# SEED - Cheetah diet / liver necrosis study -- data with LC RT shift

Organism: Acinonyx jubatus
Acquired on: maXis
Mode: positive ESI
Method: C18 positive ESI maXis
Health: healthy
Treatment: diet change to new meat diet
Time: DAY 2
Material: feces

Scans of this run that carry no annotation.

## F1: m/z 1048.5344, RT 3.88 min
{"peaks": [[844.4246,999],[862.4368,876],[1048.5298,537],[863.4399,444],[731.3378,400],[845.4254,332],[749.3478,296],[648.2955,218],[826.4193,172],[713.3234,168],[187.1048,150],[303.1260,148],[630.2939,147],[732.3397,139],[535.2145,129],[864.4341,128],[827.4153,126],[517.2083,120],[612.3314,117],[714.3289,117],[846.4243,116],[649.3087,102]]}

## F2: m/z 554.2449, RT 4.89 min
{"peaks": [[554.2453,999],[536.2360,133],[537.2396,55],[518.2273,45],[500.2141,38],[552.3607,36],[519.2345,25],[551.3539,25],[502.2555,17],[539.2905,15]]}

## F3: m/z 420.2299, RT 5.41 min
{"peaks": [[295.1443,999],[166.0863,262],[296.1480,236],[130.0668,153],[180.1035,93],[167.0886,58],[164.0683,51],[297.1505,38],[124.0390,37],[280.1162,34],[131.0644,33],[235.1208,30],[109.1021,29],[181.1052,29],[303.1552,22]]}

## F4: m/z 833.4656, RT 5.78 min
{"peaks": [[833.4668,999]]}

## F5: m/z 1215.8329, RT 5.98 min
{"peaks": [[821.5185,999],[820.5125,944],[819.5089,839],[435.2487,544],[825.5233,520],[822.5238,475],[826.5302,319],[823.5213,204],[436.2527,160],[827.5286,78],[824.5165,66],[838.5215,38],[837.5135,34],[839.5205,32],[1212.7917,31],[413.2650,30],[805.5175,27],[437.2547,26],[828.5320,25]]}

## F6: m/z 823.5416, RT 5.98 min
{"peaks": [[435.2489,999],[821.5190,998],[820.5115,723],[429.2434,715],[430.2469,635],[805.5154,578],[624.8686,577],[625.3703,468],[624.3693,412],[465.2528,395],[431.2415,346],[413.2679,301],[373.2761,292],[355.2638,239],[819.5029,234],[632.3596,211],[806.5178,210],[626.3743,203],[436.2504,199],[447.2429,157],[466.2565,141],[309.2543,120]]}

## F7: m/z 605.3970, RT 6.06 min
{"peaks": [[426.2525,999],[408.2419,705],[426.7541,561],[445.2271,471],[408.7440,404],[417.2463,370],[427.2171,348],[409.2479,331],[325.2525,219],[371.2584,197],[417.7490,175],[427.2534,146],[446.2302,136],[409.7499,133],[418.2525,107],[353.2487,103],[400.2465,81],[428.2204,75],[418.7546,65],[411.2500,60],[372.2619,55],[463.2373,53]]}

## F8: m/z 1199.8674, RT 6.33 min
{"peaks": [[415.2827,999],[416.2862,254],[413.2667,227],[807.5746,167],[433.2935,123],[808.5782,87],[414.2705,61],[417.2891,41],[434.2968,33],[809.5811,25]]}

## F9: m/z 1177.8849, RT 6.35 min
{"peaks": [[357.2797,999],[358.2829,266],[375.2899,156],[785.5928,101],[339.2689,63],[786.5959,52],[376.2937,45],[373.2744,44],[359.2862,36],[355.2647,30],[783.5773,22],[767.5828,20]]}

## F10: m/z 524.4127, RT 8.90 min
{"peaks": [[522.5960,999],[77.0050,80],[123.0421,56],[279.1192,52],[184.8914,50],[121.0610,48]]}

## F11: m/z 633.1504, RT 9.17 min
{"peaks": [[633.1491,999],[357.0670,72],[223.0665,45],[356.0710,44],[179.0645,38],[225.0445,38],[283.2597,36],[355.0718,36],[285.0110,32],[197.0779,32]]}

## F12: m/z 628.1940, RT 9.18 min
{"peaks": [[355.0702,999],[299.0611,395],[223.0658,300],[359.0251,240],[285.0086,236],[371.1023,219],[356.0720,216],[341.0188,204],[281.0484,180],[300.0628,165],[266.9989,150],[357.0703,144],[207.0307,142],[137.0567,137],[225.0446,122],[286.0047,120],[445.1248,117],[625.3749,103],[303.0204,101],[123.0405,95],[625.0460,91],[73.0483,79]]}

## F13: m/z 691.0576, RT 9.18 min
{"peaks": [[505.3561,999],[689.5002,372],[437.2236,344],[645.5822,344],[197.0854,312],[125.0963,292],[237.1127,271],[123.0095,243],[524.9185,240],[211.0872,237],[171.0132,231],[183.0692,231],[209.0818,231]]}

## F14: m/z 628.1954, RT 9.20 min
{"peaks": [[355.0699,999],[299.0613,425],[223.0646,421],[285.0086,303],[281.0512,224],[357.0667,188],[225.0454,186],[359.0284,182],[356.0720,170],[267.0026,158],[207.0318,135],[73.0481,134],[224.0653,131],[371.0955,131],[197.0778,101],[286.0123,95],[149.0432,87],[625.0274,84],[121.0140,76],[301.0590,74],[267.1194,73],[625.3879,72]]}

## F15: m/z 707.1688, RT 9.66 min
{"peaks": [[707.1683,999],[356.0713,59],[355.0691,52],[357.0705,46],[300.0668,35],[223.0604,21],[299.0603,20],[361.0305,19],[225.0556,18],[281.0520,16],[267.0035,16],[373.1082,16],[343.0204,15],[371.1025,15],[705.4403,15],[360.0289,15],[167.0561,14],[168.0601,14],[372.0995,14],[284.8177,14],[301.0611,13],[341.0185,13]]}

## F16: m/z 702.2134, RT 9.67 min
{"peaks": [[355.0697,999],[285.0096,486],[359.0301,407],[299.0631,406],[356.0703,360],[223.0645,310],[429.0869,299],[357.0706,258],[281.0495,249],[341.0179,238],[371.1013,179],[372.1039,159],[266.9978,154],[360.0259,151],[224.0639,150],[361.0240,134],[149.0456,118],[300.0666,115],[225.0434,109],[73.0458,107],[342.0192,106],[267.9997,103]]}

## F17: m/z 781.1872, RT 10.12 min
{"peaks": [[781.1893,999],[355.0694,123],[356.0728,98],[357.0662,98],[223.0640,76],[300.0642,63],[299.0639,58],[371.1009,58],[431.0860,57],[361.0286,56],[360.0323,48],[285.0100,46],[281.0522,44],[359.0275,44],[343.0152,42],[341.0185,40],[282.0527,37],[372.1015,36],[225.0622,33],[301.0574,32],[297.0868,32],[283.0539,29]]}

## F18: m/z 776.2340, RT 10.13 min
{"peaks": [[355.0697,999],[299.0621,392],[356.0702,364],[371.1033,321],[223.0641,299],[359.0289,257],[281.0505,245],[357.0678,200],[341.0176,200],[429.0899,186],[300.0636,183],[285.0089,149],[266.9995,146],[225.0440,144],[297.0829,106],[430.0905,101],[360.0290,84],[445.1211,82],[282.0522,73],[361.0275,73],[342.0171,71],[372.1090,66]]}

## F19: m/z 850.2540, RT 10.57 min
{"peaks": [[355.0703,999],[371.1018,368],[356.0713,361],[359.0306,347],[357.0678,282],[223.0633,249],[429.0874,245],[299.0608,238],[281.0513,193],[285.0092,154],[430.0914,129],[341.0168,116],[372.1018,113],[297.0823,94],[431.0839,94],[360.0305,80],[300.0640,77],[415.0384,73],[373.0974,69],[445.1216,66],[503.1060,65],[239.0938,57]]}

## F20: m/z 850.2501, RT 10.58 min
{"peaks": [[355.0700,999],[356.0711,386],[371.1007,370],[359.0294,349],[357.0712,255],[299.0639,229],[281.0493,216],[341.0169,207],[429.0884,197],[223.0640,192],[285.0091,186],[372.1024,158],[225.0423,125],[445.1165,110],[360.0279,104],[430.0878,99],[167.0578,85],[73.0468,80],[373.0978,67],[266.9982,62],[286.0088,61],[431.0851,58]]}

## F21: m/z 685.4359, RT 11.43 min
{"peaks": [[685.4357,999]]}

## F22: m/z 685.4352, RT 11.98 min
{"peaks": [[685.4339,999],[255.1181,74],[197.0785,71],[237.1123,57],[683.4304,53],[175.0332,48],[683.3229,48],[281.1381,46]]}

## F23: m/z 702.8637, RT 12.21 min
{"peaks": [[226.9519,999],[158.9651,232],[362.9262,115],[90.9768,69],[227.9541,33],[294.9369,31],[430.9097,28]]}
